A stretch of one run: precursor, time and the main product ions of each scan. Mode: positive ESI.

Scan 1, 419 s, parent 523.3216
Minor [up to 5%] at m/z 510.4042, 445.3393, 282.2512, 207.1382, 161.1206.
Moderate [5 to 25%] at m/z 521.2168, 444.3392, 422.3458, 403.3411, 327.2023, 271.2604, 133.0855.
Major [over 25%] at m/z 509.4022, 443.3339.

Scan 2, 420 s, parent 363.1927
Moderate [5 to 25%] at m/z 361.1630, 307.1992, 303.1464, 215.0147, 152.0620, 133.0914, 127.1141.
Major [over 25%] at m/z 325.1920, 252.0493, 251.0467, 164.0760, 163.0741, 106.0395, 105.0311.

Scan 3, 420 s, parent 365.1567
Major [over 25%] at m/z 363.2926, 342.2244, 333.2002, 324.1963, 321.1522, 319.1660, 285.1424, 252.0514, 251.0443, 188.9977, 157.1057, 135.0760, 110.0583, 95.0506.

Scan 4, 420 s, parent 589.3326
Major [over 25%] at m/z 587.4991, 555.3928, 545.1334, 510.4323, 485.3396, 415.2874, 354.1398, 324.1677, 283.1674, 282.1278, 250.2374, 145.1227, 107.0465, 99.0736.

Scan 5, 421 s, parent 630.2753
Major [over 25%] at m/z 473.3272, 430.3809, 410.1296, 337.1094, 330.2418, 328.2685, 295.7017, 293.0275, 210.1248, 201.1278, 175.0495, 164.0788, 105.0351, 97.0634.

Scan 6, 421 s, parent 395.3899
Minor [up to 5%] at m/z 233.2265, 151.0973.
Moderate [5 to 25%] at m/z 271.2594, 255.2081, 227.2334, 183.2134, 177.1117, 160.1215, 159.1163, 147.1156, 133.0863.
Major [over 25%] at m/z 378.3293, 377.3256, 195.1232.

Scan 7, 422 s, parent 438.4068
Minor [up to 5%] at m/z 436.2571.
Moderate [5 to 25%] at m/z 423.3493, 316.2980, 315.2865, 271.2628, 241.1567, 240.1520, 177.1114, 177.0887, 151.0960, 133.0860.
Major [over 25%] at m/z 422.3551, 421.3539, 239.1482.

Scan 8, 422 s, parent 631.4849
Moderate [5 to 25%] at m/z 629.3926, 623.4313, 622.9286, 508.1989, 507.1949, 410.1303, 409.1245, 337.1094, 287.1828, 263.1626, 261.1082, 133.0846, 131.1104.
Major [over 25%] at m/z 629.2369.

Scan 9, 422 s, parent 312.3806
Major [over 25%] at m/z 309.2763, 252.2763, 161.1383, 160.9895, 150.0619, 149.0608, 141.1600, 137.1310, 131.0967, 123.0850, 105.0337.

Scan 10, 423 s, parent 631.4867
Moderate [5 to 25%] at m/z 628.4276, 627.0562, 579.9001, 508.2039, 507.2030, 499.7953, 410.1295, 409.1261, 311.2614, 301.1418, 133.0896, 129.0130.
Major [over 25%] at m/z 629.2371, 261.1074.

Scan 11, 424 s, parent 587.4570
Moderate [5 to 25%] at m/z 578.9670, 383.2854, 333.1879, 311.2547, 203.1630, 127.1119, 124.0773, 113.0590.
Major [over 25%] at m/z 585.4357, 579.4119, 578.9119, 509.4032, 481.2932, 133.0846.

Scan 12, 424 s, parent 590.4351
Moderate [5 to 25%] at m/z 579.4113, 578.9117, 572.8456, 524.3445, 509.3967, 489.7613, 411.3713, 377.2156, 337.1101, 133.0849.
Major [over 25%] at m/z 588.9249, 588.4282, 587.9224, 587.4230.

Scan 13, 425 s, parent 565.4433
Moderate [5 to 25%] at m/z 562.3459, 559.8788, 559.3806, 549.3850, 537.5148, 515.3691, 377.2140, 294.8954, 140.1578, 133.0854, 124.0830, 102.0661.
Major [over 25%] at m/z 557.3989, 556.8959.

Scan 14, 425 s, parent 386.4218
Moderate [5 to 25%] at m/z 377.1717, 371.3984, 370.4028, 369.3925, 363.2328, 351.3791, 298.1520, 238.1404, 214.1178, 203.1828, 177.1284, 111.0407, 109.1050.
Major [over 25%] at m/z 368.3875.

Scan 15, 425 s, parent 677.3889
Major [over 25%] at m/z 675.4561, 619.4276, 596.6275, 576.4056, 557.4036, 505.7377, 366.1450, 365.1361, 283.1130, 271.8377, 250.2224, 250.1052, 149.0237, 123.0788.

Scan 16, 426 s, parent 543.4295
Moderate [5 to 25%] at m/z 541.4025, 537.8596, 535.8837, 526.3628, 377.2061, 360.7588, 313.6795, 265.1625, 221.1408, 146.0942, 133.0874.
Major [over 25%] at m/z 537.3602, 535.3875, 534.8844.

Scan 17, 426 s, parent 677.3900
Major [over 25%] at m/z 674.4461, 597.4396, 597.3968, 557.4002, 366.1485, 365.1346, 358.2482, 338.1070, 337.1026, 309.1242, 287.1454, 284.1633, 283.1159, 131.0101.

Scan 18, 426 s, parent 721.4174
Moderate [5 to 25%] at m/z 718.4745, 389.2438, 353.2646, 333.2398.
Major [over 25%] at m/z 719.4727, 642.4949, 621.4445, 620.4437, 619.4481, 617.4216, 602.4315, 601.4277, 557.4088, 545.8433.

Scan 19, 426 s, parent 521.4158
Moderate [5 to 25%] at m/z 516.3557, 515.8540, 458.1727, 416.7752, 415.2764, 414.7558, 243.1519, 177.1097, 133.0841, 124.0861.
Major [over 25%] at m/z 515.3512, 513.8793, 513.3722, 512.8748.

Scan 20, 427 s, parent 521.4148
Moderate [5 to 25%] at m/z 515.8494, 513.8705, 461.8271, 435.2192, 333.1892, 276.1619, 247.1770, 177.1115, 143.1082, 127.1522.
Major [over 25%] at m/z 515.3494, 513.3737, 512.8729, 133.0862.

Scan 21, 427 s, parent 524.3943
Moderate [5 to 25%] at m/z 522.8787, 521.2155, 515.8506, 417.2317, 414.7620, 406.2571, 276.1548, 133.0878.
Major [over 25%] at m/z 522.3907, 521.8870, 521.3842, 515.3481, 513.3727, 512.8683.

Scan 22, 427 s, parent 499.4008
Moderate [5 to 25%] at m/z 497.3604, 492.3541, 491.8631, 482.3430, 395.2249, 339.7191, 232.1285, 133.0853, 102.0728.
Major [over 25%] at m/z 493.8398, 493.3405, 491.3588, 490.8592, 392.7444.

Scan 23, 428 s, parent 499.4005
Moderate [5 to 25%] at m/z 497.3576, 494.3380, 493.8384, 492.3588, 491.8622, 482.3515, 393.2424, 349.7811, 285.2805, 177.1084, 133.0850.
Major [over 25%] at m/z 493.3344, 491.3589, 490.8570.

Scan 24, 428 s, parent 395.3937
Major [over 25%] at m/z 289.2869, 255.2112, 241.1956, 187.1447, 179.1813, 173.1291, 161.1289, 159.1155, 157.1007, 147.1139, 145.0997, 133.1016, 117.0688, 95.0848.

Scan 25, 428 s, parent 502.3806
Moderate [5 to 25%] at m/z 500.8756, 500.3220, 494.3369, 492.3641, 491.8590, 395.2277, 349.7682.
Major [over 25%] at m/z 500.3776, 499.8765, 499.3721, 493.3346, 491.3611, 490.8586, 133.0853.

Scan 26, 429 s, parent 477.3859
Moderate [5 to 25%] at m/z 472.3277, 471.8259, 469.8436, 460.3304, 373.2170, 371.2398, 333.1870, 221.1360, 177.1085, 133.0875, 131.0693.
Major [over 25%] at m/z 471.3228, 469.3458, 468.8450.

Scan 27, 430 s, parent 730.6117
Major [over 25%] at m/z 714.5667, 713.5516, 523.3523, 467.3696, 427.2097, 365.1374, 339.2369, 289.2313, 233.1795, 231.1948, 202.1667, 174.1566, 173.1546, 129.0762.

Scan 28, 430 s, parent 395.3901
Major [over 25%] at m/z 256.2134, 255.2107, 241.1961, 213.1639, 201.1616, 199.1460, 159.1170, 147.1182, 145.1019, 133.1017, 131.0821, 129.0695, 105.0714, 95.0839.

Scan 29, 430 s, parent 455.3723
Moderate [5 to 25%] at m/z 453.3018, 448.3383, 447.8335, 438.8210, 349.7843, 348.7196, 340.7097, 340.2153, 324.7369, 223.1540.
Major [over 25%] at m/z 449.8066, 449.3120, 447.3327, 446.8325.

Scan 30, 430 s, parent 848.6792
Moderate [5 to 25%] at m/z 793.5337, 652.5665, 453.3301, 262.1539, 245.1527, 233.1687, 171.1104, 117.0724.
Major [over 25%] at m/z 833.5845, 832.5999, 831.6041, 369.2957, 285.2814, 177.1124.

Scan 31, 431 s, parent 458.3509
Moderate [5 to 25%] at m/z 456.3463, 450.3221, 295.6845, 286.2198.
Major [over 25%] at m/z 455.3417, 449.8143, 449.3066, 447.8304, 447.3343, 446.8278, 351.1998, 340.2042, 232.1241, 133.0867.

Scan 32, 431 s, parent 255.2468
Moderate [5 to 25%] at m/z 220.2131, 177.1607, 121.1003, 97.0641.
Major [over 25%] at m/z 237.2206, 219.2121, 167.1438, 163.1483, 153.1269, 149.1320, 135.1163, 125.1316, 125.0951, 107.0847.

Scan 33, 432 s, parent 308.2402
Moderate [5 to 25%] at m/z 237.0922, 199.0382, 180.0711, 162.0610, 161.0939, 138.0123, 133.0641, 118.9948, 118.0416, 113.0568, 102.0460, 94.0414.
Major [over 25%] at m/z 179.0704, 161.0596.

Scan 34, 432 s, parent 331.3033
Moderate [5 to 25%] at m/z 315.1284, 314.2769, 257.2482, 240.2386, 221.2263, 137.1324, 123.1161, 109.1003, 105.0347, 99.0834, 95.0854.
Major [over 25%] at m/z 313.2737, 239.2361, 149.0591.

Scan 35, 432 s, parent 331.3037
Moderate [5 to 25%] at m/z 240.2396, 222.2310, 221.2246, 151.1481, 150.0649, 109.1004, 105.0329, 96.0864, 95.0859.
Major [over 25%] at m/z 314.2752, 313.2729, 257.2483, 239.2368, 149.0602.

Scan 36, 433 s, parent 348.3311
Moderate [5 to 25%] at m/z 331.2717, 315.2753, 275.2548, 257.2462, 240.2359, 231.1470, 221.2231, 151.1524, 133.0616, 111.1146, 109.0966.
Major [over 25%] at m/z 314.2790, 313.2728, 239.2366.

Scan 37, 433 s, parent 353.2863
Major [over 25%] at m/z 350.7578, 331.1902, 313.1812, 311.1711, 259.0854, 228.0662, 227.0615, 213.0484, 199.0229, 196.0259, 140.9840, 118.9795, 113.9782, 100.9464.

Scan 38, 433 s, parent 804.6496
Major [over 25%] at m/z 802.4293, 801.5661, 788.5871, 787.5821, 548.3963, 374.3234, 329.3086, 327.1848, 224.9424, 218.1612, 187.1081, 179.0704, 134.0703, 133.0876.

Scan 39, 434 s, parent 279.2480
Moderate [5 to 25%] at m/z 205.1928, 191.1812, 177.1618, 165.1643, 163.1478, 156.1391, 149.1340, 135.1158, 121.1013, 114.0915, 111.1158, 97.1021.
Major [over 25%] at m/z 265.2534, 247.2413.

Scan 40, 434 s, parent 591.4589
Minor [up to 5%] at m/z 301.2125, 183.1158, 171.1133, 146.0976, 121.0990, 107.0861, 107.0490.
Moderate [5 to 25%] at m/z 430.3733, 429.3707, 413.3629, 399.2416, 304.2602.
Major [over 25%] at m/z 412.3667, 411.3619.

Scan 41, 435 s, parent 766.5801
Major [over 25%] at m/z 747.4418, 581.3851, 473.2881, 470.7267, 387.8997, 279.1302, 265.1627, 247.1458, 245.0780, 232.1286, 228.8867, 171.1390, 147.0836, 109.1092.

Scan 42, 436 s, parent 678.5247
Major [over 25%] at m/z 676.5476, 675.5438, 674.5299, 366.1359, 365.1378, 342.1801, 337.1037, 329.2179, 311.2867, 267.1542, 253.0994, 239.1447, 183.1131, 169.0724.

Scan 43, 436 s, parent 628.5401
Major [over 25%] at m/z 613.4739, 612.4794, 612.1111, 611.4745, 597.4230, 524.4172, 415.2534, 299.1784, 177.1095, 174.0697, 166.0895, 146.0991, 134.0936, 133.0870.

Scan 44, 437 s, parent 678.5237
Moderate [5 to 25%] at m/z 560.8367, 429.9224, 366.1377, 329.2244, 323.1731, 247.1677, 174.0539, 166.0869, 155.1059.
Major [over 25%] at m/z 675.5401, 365.1324, 337.1035, 169.0723, 163.0772.

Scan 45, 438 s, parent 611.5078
Moderate [5 to 25%] at m/z 415.2530, 327.1996, 309.1925, 241.2509, 197.2305, 178.1194, 146.0919, 127.1478, 117.0925.
Major [over 25%] at m/z 329.3019, 265.1680, 221.1397, 177.1129, 133.0855.

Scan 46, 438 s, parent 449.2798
Minor [up to 5%] at m/z 420.2489, 389.3146, 348.3160, 245.1869, 243.0405, 239.1417, 237.1872, 223.1451, 203.1800, 177.1548, 160.1278.
Moderate [5 to 25%] at m/z 415.3318, 370.3012.
Major [over 25%] at m/z 369.2977.

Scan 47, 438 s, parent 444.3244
Moderate [5 to 25%] at m/z 425.3917, 405.2120, 311.2548, 199.1280, 188.1268, 149.0965, 133.0855, 127.1478, 119.0989, 111.0763, 101.0623.
Major [over 25%] at m/z 348.3177, 347.3140, 151.0948.

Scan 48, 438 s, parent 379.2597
Minor [up to 5%] at m/z 202.0657, 179.0882, 178.0735, 105.0329, 104.0491.
Moderate [5 to 25%] at m/z 251.0895, 233.0785, 205.0819, 204.0807, 203.0723, 177.0676, 176.0611.
Major [over 25%] at m/z 250.0863, 232.0754.

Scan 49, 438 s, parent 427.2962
Moderate [5 to 25%] at m/z 411.1695, 386.1966, 369.1275, 348.3181, 345.8677, 311.2267, 285.2802, 207.1096, 133.0827, 132.0865.
Major [over 25%] at m/z 385.1965, 384.1940, 347.3152, 151.0976.

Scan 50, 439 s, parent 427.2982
Minor [up to 5%] at m/z 386.2003, 361.7188, 188.1276.
Moderate [5 to 25%] at m/z 427.3036, 403.2086, 402.2038, 348.3199, 347.3161, 273.0739, 272.0687, 151.0960, 133.0857.
Major [over 25%] at m/z 385.1972, 384.1931.

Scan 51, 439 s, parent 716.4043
Moderate [5 to 25%] at m/z 505.2426, 384.1953, 355.2581, 255.2279, 250.0927, 173.1502, 146.0943, 133.0829, 123.0519, 111.0455.
Major [over 25%] at m/z 377.1916, 178.0958, 177.0916, 105.0340.

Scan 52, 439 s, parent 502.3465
Moderate [5 to 25%] at m/z 500.3867, 499.3708, 499.3398, 483.3629, 460.4356, 431.3047, 392.0222, 296.1827, 147.0474, 142.1147, 111.0826, 97.0986.
Major [over 25%] at m/z 141.1134, 112.0865.

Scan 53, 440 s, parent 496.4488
Minor [up to 5%] at m/z 414.3242, 265.1672, 241.2484, 198.2266.
Moderate [5 to 25%] at m/z 481.3998, 329.3016, 285.2792, 284.1793, 239.1513, 177.1118, 133.0860.
Major [over 25%] at m/z 480.3971, 479.3930, 283.1764.

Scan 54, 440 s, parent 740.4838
Moderate [5 to 25%] at m/z 402.1988, 385.1885, 381.2866, 380.2878, 379.2408, 251.0873, 233.0820, 204.0780, 105.0314.
Major [over 25%] at m/z 384.1930, 379.2837, 362.2086, 250.0862, 232.0742.

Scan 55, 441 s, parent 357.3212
Moderate [5 to 25%] at m/z 355.3162, 355.2665, 266.2555, 248.2415, 247.2398, 151.1436, 139.1066, 135.1158, 124.1171, 123.1166, 105.0321.
Major [over 25%] at m/z 339.2899, 265.2524, 163.0752.

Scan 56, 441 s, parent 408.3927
Moderate [5 to 25%] at m/z 306.0956, 285.2765, 258.2542, 196.1263, 177.1133, 147.1149, 133.0863, 117.0918, 115.0505, 107.0732, 94.0684.
Major [over 25%] at m/z 392.3449, 391.3380, 195.1216.

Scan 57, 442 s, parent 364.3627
Moderate [5 to 25%] at m/z 348.3192, 299.8770, 285.2787, 271.2580, 267.2615, 250.0847, 243.0956, 203.0751, 178.0743, 163.0824, 141.1717.
Major [over 25%] at m/z 347.3162, 151.0962, 133.0842.

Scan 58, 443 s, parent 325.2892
Moderate [5 to 25%] at m/z 300.2625, 267.2679, 249.2192, 212.1498, 169.0930, 97.1025.
Major [over 25%] at m/z 285.2761.

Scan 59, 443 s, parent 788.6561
Major [over 25%] at m/z 786.5315, 786.0297, 772.5807, 771.5861, 713.9410, 464.2700, 424.3138, 347.2834, 265.1626, 233.1687, 231.1916, 191.1108, 175.1353, 173.1537.

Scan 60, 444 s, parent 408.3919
Minor [up to 5%] at m/z 393.3467, 347.3138, 286.2800, 285.2761, 196.1248, 151.0985, 141.1631, 139.1451.
Moderate [5 to 25%] at m/z 392.3445, 251.0506, 177.1119, 133.0853.
Major [over 25%] at m/z 391.3401, 195.1226.

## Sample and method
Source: Homo sapiens
MS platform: maXis
Material: skin swab
Dataset: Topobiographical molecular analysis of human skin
